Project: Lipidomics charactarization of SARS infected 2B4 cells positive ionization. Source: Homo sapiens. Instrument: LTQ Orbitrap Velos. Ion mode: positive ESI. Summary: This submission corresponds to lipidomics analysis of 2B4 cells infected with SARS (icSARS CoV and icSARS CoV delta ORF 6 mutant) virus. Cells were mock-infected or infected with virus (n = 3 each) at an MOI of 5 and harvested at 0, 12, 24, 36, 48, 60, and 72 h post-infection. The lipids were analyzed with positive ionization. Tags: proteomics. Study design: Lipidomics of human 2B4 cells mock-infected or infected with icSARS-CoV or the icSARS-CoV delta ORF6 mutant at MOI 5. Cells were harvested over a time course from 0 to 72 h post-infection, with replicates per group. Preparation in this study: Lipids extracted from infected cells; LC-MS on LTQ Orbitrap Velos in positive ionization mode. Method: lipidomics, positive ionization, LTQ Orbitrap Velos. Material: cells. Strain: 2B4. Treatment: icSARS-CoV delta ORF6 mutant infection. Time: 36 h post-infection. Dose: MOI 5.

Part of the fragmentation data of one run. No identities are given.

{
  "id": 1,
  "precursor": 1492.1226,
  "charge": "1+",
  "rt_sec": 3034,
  "masses": [482.201, 605.679, 703.716, 704.656, 706.705, 718.591, 720.709, 731.727, 732.721, 733.669, 734.553, 744.772, 746.059, 746.738, 747.644, 754.737, 758.691, 759.987, 760.654, 771.754, 772.670, 774.729, 775.876, 786.699, 788.741, 789.633, 800.825, 884.860, 893.276, 928.821, 929.719, 941.780, 943.913, 971.695, 972.719, 1433.302],
  "heights": [1, 18, 2, 4, 1, 2, 9, 4, 42, 2, 8, 3, 4, 100, 15, 2, 8, 6, 62, 4, 3, 21, 2, 5, 4, 4, 1, 2, 3, 2, 3, 3, 4, 7, 8, 6]
}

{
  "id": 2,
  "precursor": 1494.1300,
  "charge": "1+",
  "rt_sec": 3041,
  "masses": [605.707, 606.626, 607.552, 705.784, 706.638, 707.631, 720.600, 732.587, 733.700, 734.600, 735.599, 746.603, 747.702, 748.612, 759.640, 760.621, 761.648, 762.626, 772.671, 774.642, 775.612, 776.590, 787.801, 788.717, 789.710, 802.711, 803.792, 819.850, 884.688, 889.720, 917.740, 943.689, 958.837, 971.819, 972.645, 1435.212],
  "heights": [3, 11, 7, 9, 34, 3, 12, 27, 12, 100, 6, 27, 29, 31, 3, 100, 20, 42, 2, 25, 4, 6, 3, 41, 9, 4, 2, 2, 2, 3, 4, 5, 2, 3, 6, 19]
}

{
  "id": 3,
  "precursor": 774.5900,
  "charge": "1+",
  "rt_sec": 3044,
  "masses": [184.012, 184.981, 185.980, 385.261, 390.242, 605.572, 631.570, 632.659, 633.599, 731.537, 756.676],
  "heights": [100, 9, 3, 3, 11, 4, 3, 5, 42, 11, 2]
}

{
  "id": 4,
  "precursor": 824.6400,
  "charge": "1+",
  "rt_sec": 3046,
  "masses": [184.013, 184.969, 185.977, 551.615, 625.645, 639.587, 641.662, 681.589, 682.619, 683.641, 765.585, 806.675, 807.504, 824.628],
  "heights": [100, 12, 2, 2, 2, 3, 2, 4, 10, 69, 4, 1, 1, 1]
}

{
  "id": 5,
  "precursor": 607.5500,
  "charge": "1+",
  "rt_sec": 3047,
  "masses": [247.261, 248.256, 249.250, 265.266, 266.258, 267.281, 268.275, 321.305, 322.305, 495.326, 532.580, 533.598, 551.376, 552.042],
  "heights": [2, 2, 1, 10, 10, 5, 4, 1, 2, 8, 2, 1, 100, 5]
}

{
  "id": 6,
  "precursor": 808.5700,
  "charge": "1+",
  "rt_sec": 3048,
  "masses": [183.991, 184.864, 496.434, 522.389, 526.352, 537.522, 623.528, 625.541, 627.720, 628.651, 639.678, 646.705, 653.647, 667.545, 748.578, 749.538, 790.554, 791.544],
  "heights": [100, 3, 1, 1, 2, 1, 2, 6, 1, 3, 6, 2, 2, 13, 4, 42, 4, 1]
}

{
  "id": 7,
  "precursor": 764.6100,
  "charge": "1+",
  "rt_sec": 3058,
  "masses": [184.012, 184.989, 186.008, 187.020, 361.348, 378.277, 387.277, 404.305, 406.334, 579.569, 609.633, 623.541, 705.609, 721.546, 746.594],
  "heights": [100, 31, 16, 1, 1, 26, 9, 4, 2, 5, 2, 37, 2, 2, 6]
}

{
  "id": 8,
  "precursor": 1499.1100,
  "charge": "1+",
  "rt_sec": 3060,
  "masses": [605.645, 707.527, 717.765, 718.826, 721.909, 733.656, 734.735, 735.681, 736.692, 737.776, 738.910, 746.606, 747.764, 749.878, 753.688, 761.640, 762.680, 763.673, 764.656, 765.667, 766.710, 767.712, 776.610, 777.745, 780.707, 781.667, 792.874, 794.679, 796.692, 820.757, 867.303, 920.856, 979.761, 1319.186, 1336.940, 1354.001],
  "heights": [24, 21, 17, 43, 18, 24, 76, 40, 96, 29, 30, 48, 36, 25, 18, 22, 39, 100, 79, 54, 60, 56, 17, 23, 31, 35, 38, 35, 41, 17, 22, 16, 32, 20, 18, 30]
}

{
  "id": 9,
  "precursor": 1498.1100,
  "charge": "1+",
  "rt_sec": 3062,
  "masses": [392.272, 478.344, 707.421, 708.660, 709.846, 732.733, 734.667, 735.675, 736.705, 737.712, 746.605, 748.721, 749.747, 750.668, 752.492, 761.550, 762.782, 763.647, 764.720, 766.617, 776.780, 777.682, 778.758, 779.859, 780.493, 782.680, 792.938, 835.731, 849.941, 946.771, 978.779, 1132.747, 1133.807, 1352.180, 1353.056, 1439.198],
  "heights": [7, 9, 7, 11, 7, 14, 74, 79, 100, 26, 8, 10, 11, 8, 23, 20, 79, 51, 76, 20, 11, 46, 20, 9, 20, 7, 20, 8, 10, 10, 9, 25, 8, 11, 23, 30]
}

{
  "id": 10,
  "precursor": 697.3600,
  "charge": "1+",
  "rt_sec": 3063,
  "masses": [209.206, 305.299, 323.285, 339.958, 641.637, 680.253],
  "heights": [1, 16, 100, 26, 3, 97]
}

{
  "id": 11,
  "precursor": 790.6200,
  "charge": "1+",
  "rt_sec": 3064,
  "masses": [184.041, 185.032, 186.044, 385.354, 406.378, 506.427, 525.424, 526.484, 605.592, 606.820, 649.564, 731.548, 747.582, 790.611],
  "heights": [100, 26, 8, 1, 6, 1, 2, 1, 75, 1, 11, 1, 3, 4]
}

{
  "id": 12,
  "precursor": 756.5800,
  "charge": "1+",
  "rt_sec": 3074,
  "masses": [184.025, 294.339, 295.268, 363.302, 364.289, 365.276, 366.249, 391.357, 392.303, 393.302, 394.303, 395.344, 573.523, 614.612, 615.597, 697.559, 738.617],
  "heights": [10, 1, 1, 17, 36, 29, 5, 2, 68, 100, 56, 1, 1, 1, 24, 15, 31]
}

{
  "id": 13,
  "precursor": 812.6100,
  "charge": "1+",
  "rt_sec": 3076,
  "masses": [184.047, 185.038, 186.025, 207.968, 341.297, 605.636, 627.579, 628.584, 629.586, 671.616, 714.632, 725.648, 751.615, 752.585, 753.586, 754.645, 793.814, 794.708],
  "heights": [89, 6, 1, 2, 1, 2, 100, 4, 2, 1, 2, 2, 2, 20, 14, 1, 1, 5]
}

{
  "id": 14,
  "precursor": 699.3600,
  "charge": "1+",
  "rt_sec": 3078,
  "masses": [221.189, 280.321, 281.285, 294.367, 295.313, 305.333, 306.341, 307.295, 323.281, 324.330, 325.270, 326.155, 336.237, 339.979, 340.996, 341.994, 425.493, 426.406, 459.118, 475.376, 512.610, 518.532, 519.525, 521.592, 552.650, 553.715, 569.548, 575.732, 601.638, 625.369, 640.588, 642.599, 643.604, 664.479, 681.484, 682.345],
  "heights": [2, 23, 9, 10, 5, 13, 7, 7, 58, 24, 42, 2, 2, 17, 6, 22, 4, 2, 4, 4, 2, 2, 5, 2, 2, 2, 2, 3, 3, 4, 2, 4, 17, 2, 39, 100]
}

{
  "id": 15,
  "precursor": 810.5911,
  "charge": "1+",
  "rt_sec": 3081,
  "masses": [184.033, 185.005, 524.384, 526.454, 605.682, 625.542, 626.806, 627.594, 629.628, 630.693, 647.676, 655.599, 669.619, 750.563, 751.565, 752.636, 792.654, 793.622],
  "heights": [94, 4, 1, 1, 1, 8, 1, 17, 3, 2, 1, 3, 5, 11, 100, 2, 1, 2]
}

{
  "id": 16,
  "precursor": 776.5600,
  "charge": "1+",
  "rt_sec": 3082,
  "masses": [184.008, 185.006, 294.295, 385.271, 387.297, 390.269, 391.381, 392.265, 393.016, 414.314, 508.290, 577.539, 591.576, 635.587, 653.570, 732.542, 733.541, 758.562],
  "heights": [29, 3, 2, 36, 5, 11, 2, 100, 3, 1, 1, 2, 7, 7, 1, 2, 16, 16]
}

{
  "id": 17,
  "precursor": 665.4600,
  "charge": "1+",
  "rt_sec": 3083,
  "masses": [552.368, 553.342, 608.460, 609.381, 610.028, 647.593],
  "heights": [6, 13, 22, 100, 5, 1]
}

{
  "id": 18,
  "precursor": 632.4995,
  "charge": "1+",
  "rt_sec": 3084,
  "masses": [247.289, 264.323, 265.234, 266.199, 267.262, 273.230, 291.235, 292.193, 293.256, 294.232, 321.299, 322.322, 325.376, 341.360, 342.295, 343.280, 347.290, 348.343, 349.338, 350.377, 366.389, 391.186, 446.436, 447.259, 503.220, 521.468, 557.671, 558.683, 559.403, 575.574, 576.480, 577.422, 597.318, 614.003, 614.761, 615.571],
  "heights": [4, 8, 16, 6, 5, 5, 6, 4, 18, 6, 5, 3, 4, 14, 9, 3, 11, 4, 8, 4, 4, 5, 3, 27, 100, 4, 7, 12, 40, 3, 4, 47, 7, 14, 35, 53]
}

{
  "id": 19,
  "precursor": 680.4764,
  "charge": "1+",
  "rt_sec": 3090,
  "masses": [184.118, 185.028, 209.202, 262.241, 310.222, 311.289, 340.350, 359.906, 370.452, 437.473, 441.194, 463.970, 475.352, 495.334, 500.536, 502.574, 518.482, 535.535, 537.444, 539.627, 556.577, 567.377, 568.465, 582.516, 583.561, 623.382, 624.425, 635.400, 644.587, 652.495, 662.530, 663.476, 668.936, 671.839, 673.180, 675.259],
  "heights": [14, 4, 2, 2, 3, 8, 2, 2, 3, 3, 2, 3, 2, 2, 7, 2, 2, 3, 2, 3, 2, 3, 9, 3, 4, 12, 100, 3, 2, 2, 65, 37, 2, 5, 2, 2]
}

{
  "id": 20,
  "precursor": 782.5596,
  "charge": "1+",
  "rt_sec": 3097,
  "masses": [184.020, 184.787, 364.237, 365.231, 366.241, 390.369, 391.310, 392.294, 393.300, 394.297, 417.406, 418.339, 419.314, 526.343, 577.623, 599.533, 602.721, 613.673, 627.565, 640.611, 641.598, 722.653, 723.547, 724.585, 725.593, 764.647],
  "heights": [56, 2, 4, 4, 2, 3, 3, 4, 4, 2, 1, 3, 2, 1, 1, 15, 1, 1, 11, 1, 28, 2, 100, 3, 2, 4]
}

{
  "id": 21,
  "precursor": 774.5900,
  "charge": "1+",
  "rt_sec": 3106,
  "masses": [184.024, 184.987, 186.010, 385.264, 390.271, 414.305, 510.454, 589.610, 605.624, 631.595, 632.591, 633.577, 651.597, 731.530, 756.561],
  "heights": [100, 8, 2, 6, 16, 1, 1, 2, 2, 1, 2, 23, 1, 16, 3]
}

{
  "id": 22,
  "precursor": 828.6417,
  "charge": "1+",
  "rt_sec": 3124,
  "masses": [184.010, 184.872, 627.683, 628.572, 629.573, 643.585, 645.627, 666.682, 687.616, 705.610, 768.786, 769.651, 770.606, 785.624, 786.658, 810.709, 811.599, 828.638],
  "heights": [100, 3, 2, 5, 31, 5, 2, 10, 2, 1, 2, 8, 1, 6, 1, 3, 1, 2]
}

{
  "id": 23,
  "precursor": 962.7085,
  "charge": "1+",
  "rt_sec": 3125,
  "masses": [309.383, 310.352, 311.298, 367.197, 521.608, 529.328, 551.645, 563.672, 577.693, 579.586, 581.413, 618.755, 620.726, 624.630, 627.603, 638.637, 661.700, 663.696, 664.971, 675.961, 677.358, 678.373, 689.655, 690.530, 720.672, 743.789, 766.768, 785.746, 798.556, 804.126, 847.568, 894.049, 902.554, 927.576, 944.782, 945.506],
  "heights": [13, 20, 43, 25, 20, 12, 12, 19, 53, 47, 23, 14, 26, 19, 34, 12, 26, 41, 34, 14, 29, 16, 44, 25, 25, 12, 18, 19, 25, 28, 13, 31, 13, 30, 100, 82]
}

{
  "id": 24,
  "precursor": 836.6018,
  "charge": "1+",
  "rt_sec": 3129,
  "masses": [184.018, 184.988, 651.564, 652.363, 653.566, 656.744, 681.667, 695.607, 776.642, 777.599, 778.610],
  "heights": [44, 2, 100, 4, 4, 1, 2, 2, 13, 22, 2]
}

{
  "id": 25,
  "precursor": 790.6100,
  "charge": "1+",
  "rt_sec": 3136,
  "masses": [183.982, 184.989, 185.987, 406.281, 525.448, 605.553, 649.515, 731.503, 747.505, 790.600],
  "heights": [100, 21, 6, 1, 1, 23, 11, 3, 4, 2]
}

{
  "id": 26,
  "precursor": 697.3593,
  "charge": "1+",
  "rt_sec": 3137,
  "masses": [209.202, 305.289, 311.350, 312.307, 323.273, 339.973, 551.534, 573.600, 585.505, 599.617, 641.532, 679.700, 680.360],
  "heights": [2, 19, 3, 1, 100, 25, 2, 5, 3, 2, 34, 20, 74]
}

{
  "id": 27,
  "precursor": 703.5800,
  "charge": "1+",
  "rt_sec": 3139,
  "masses": [184.025, 339.261, 340.280, 364.243, 365.235, 390.262, 391.304, 392.292, 393.246, 591.476, 647.463, 685.572],
  "heights": [100, 17, 16, 66, 60, 2, 2, 3, 2, 1, 4, 31]
}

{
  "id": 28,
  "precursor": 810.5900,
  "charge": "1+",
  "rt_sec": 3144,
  "masses": [184.006, 184.941, 524.447, 526.332, 537.524, 605.651, 625.552, 626.517, 627.546, 629.696, 630.671, 641.725, 648.710, 655.610, 669.582, 749.533, 750.544, 751.562, 752.587, 792.523, 793.563],
  "heights": [100, 5, 2, 1, 1, 1, 11, 2, 13, 2, 3, 1, 4, 5, 14, 1, 11, 80, 3, 2, 2]
}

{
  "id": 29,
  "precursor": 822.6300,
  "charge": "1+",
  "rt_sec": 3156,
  "masses": [184.011, 185.016, 508.485, 510.398, 526.334, 549.627, 551.575, 554.403, 637.640, 639.596, 681.613, 762.656, 763.594, 764.543, 804.787],
  "heights": [100, 3, 1, 1, 2, 1, 2, 3, 2, 2, 62, 4, 15, 1, 1]
}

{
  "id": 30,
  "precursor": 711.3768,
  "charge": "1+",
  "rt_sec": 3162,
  "masses": [223.221, 237.156, 292.246, 294.287, 319.311, 337.326, 339.984, 350.344, 425.521, 564.662, 565.645, 575.637, 586.583, 587.606, 599.622, 613.625, 655.473, 656.891, 693.008, 694.260, 703.052],
  "heights": [1, 1, 2, 3, 23, 100, 21, 1, 1, 3, 3, 2, 2, 2, 1, 1, 16, 1, 4, 75, 1]
}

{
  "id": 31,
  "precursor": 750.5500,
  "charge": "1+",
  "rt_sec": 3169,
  "masses": [184.015, 185.013, 186.032, 266.260, 292.346, 359.244, 361.272, 364.253, 365.237, 366.212, 386.298, 387.286, 390.254, 391.342, 392.286, 510.295, 607.628, 609.521, 626.649, 707.565, 732.573],
  "heights": [14, 4, 3, 3, 1, 12, 20, 100, 6, 3, 2, 44, 71, 2, 40, 1, 1, 16, 2, 5, 34]
}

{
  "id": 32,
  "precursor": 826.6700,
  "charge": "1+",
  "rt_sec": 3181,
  "masses": [183.988, 184.971, 186.003, 341.251, 442.336, 627.559, 628.547, 641.586, 646.725, 664.619, 684.693, 685.634, 686.654, 703.624, 704.644, 725.609, 766.602, 767.573, 768.483, 771.484, 783.565, 784.584, 808.684, 809.624, 826.676],
  "heights": [33, 7, 2, 3, 1, 100, 2, 6, 5, 2, 1, 18, 2, 2, 1, 2, 2, 9, 2, 1, 20, 8, 33, 1, 4]
}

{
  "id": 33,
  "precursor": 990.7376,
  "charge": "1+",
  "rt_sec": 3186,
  "masses": [307.208, 483.416, 513.516, 577.554, 583.607, 620.480, 627.607, 642.510, 648.720, 664.620, 666.707, 689.646, 690.769, 691.794, 697.424, 715.525, 728.379, 735.548, 736.524, 769.680, 771.964, 792.715, 807.825, 819.187, 828.815, 836.730, 838.617, 849.942, 867.654, 895.471, 905.632, 908.525, 950.175, 972.792, 973.853, 981.332],
  "heights": [2, 3, 4, 3, 3, 3, 3, 2, 15, 3, 100, 7, 2, 6, 3, 3, 4, 2, 5, 3, 3, 7, 2, 4, 12, 4, 3, 2, 4, 7, 2, 4, 4, 19, 10, 4]
}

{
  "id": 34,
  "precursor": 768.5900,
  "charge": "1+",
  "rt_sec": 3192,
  "masses": [184.018, 341.301, 363.262, 377.295, 378.243, 392.292, 406.307, 627.546, 628.362, 709.533, 725.531, 750.618],
  "heights": [18, 1, 1, 3, 3, 8, 3, 100, 3, 11, 3, 2]
}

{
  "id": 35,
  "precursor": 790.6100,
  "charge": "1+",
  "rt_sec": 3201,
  "masses": [184.013, 184.995, 186.025, 406.383, 605.551, 606.357, 649.542, 731.583, 747.532],
  "heights": [37, 10, 3, 1, 100, 4, 13, 2, 4]
}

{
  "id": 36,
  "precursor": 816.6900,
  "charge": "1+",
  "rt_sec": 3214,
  "masses": [184.009, 184.992, 186.015, 187.077, 631.589, 757.552, 773.636, 797.753, 798.710],
  "heights": [100, 20, 11, 1, 5, 4, 1, 9, 14]
}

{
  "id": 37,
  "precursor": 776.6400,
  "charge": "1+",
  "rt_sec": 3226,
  "masses": [183.995, 184.996, 185.988, 385.248, 392.259, 511.414, 652.614, 733.543, 758.573],
  "heights": [100, 24, 7, 3, 7, 1, 18, 1, 2]
}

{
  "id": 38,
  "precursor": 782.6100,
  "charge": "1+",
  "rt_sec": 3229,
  "masses": [93.070, 95.085, 109.101, 119.085, 121.101, 124.999, 133.101, 135.116, 146.981, 184.072, 185.076, 236.236, 252.267, 264.267, 265.270, 266.283, 282.278, 322.346, 323.348, 337.272, 338.340, 356.350, 361.272, 362.275, 363.278, 390.304, 393.334, 420.321, 421.325, 422.328, 577.516, 590.583, 599.498, 602.583, 604.599, 620.594],
  "heights": [1, 3, 2, 1, 3, 2, 1, 2, 9, 100, 2, 3, 17, 91, 4, 2, 7, 1, 2, 4, 2, 3, 3, 4, 3, 1, 4, 2, 2, 1, 4, 2, 6, 10, 5, 2]
}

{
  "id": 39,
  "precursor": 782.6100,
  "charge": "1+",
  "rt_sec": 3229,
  "masses": [184.032, 264.242, 337.261, 356.343, 361.251, 362.274, 363.265, 390.278, 392.295, 393.320, 394.299, 420.333, 421.332, 422.317, 444.307, 446.354, 590.628, 599.541, 602.601, 603.253, 604.614, 620.613, 621.235, 627.581, 641.575, 723.509, 763.641, 764.616],
  "heights": [11, 4, 1, 2, 4, 6, 3, 9, 2, 5, 2, 16, 28, 17, 1, 7, 5, 4, 100, 4, 10, 44, 2, 2, 17, 24, 1, 11]
}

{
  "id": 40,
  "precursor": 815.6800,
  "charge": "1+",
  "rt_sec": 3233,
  "masses": [184.027, 184.994, 185.992, 630.674, 756.626, 796.824, 797.718],
  "heights": [100, 23, 7, 4, 2, 4, 26]
}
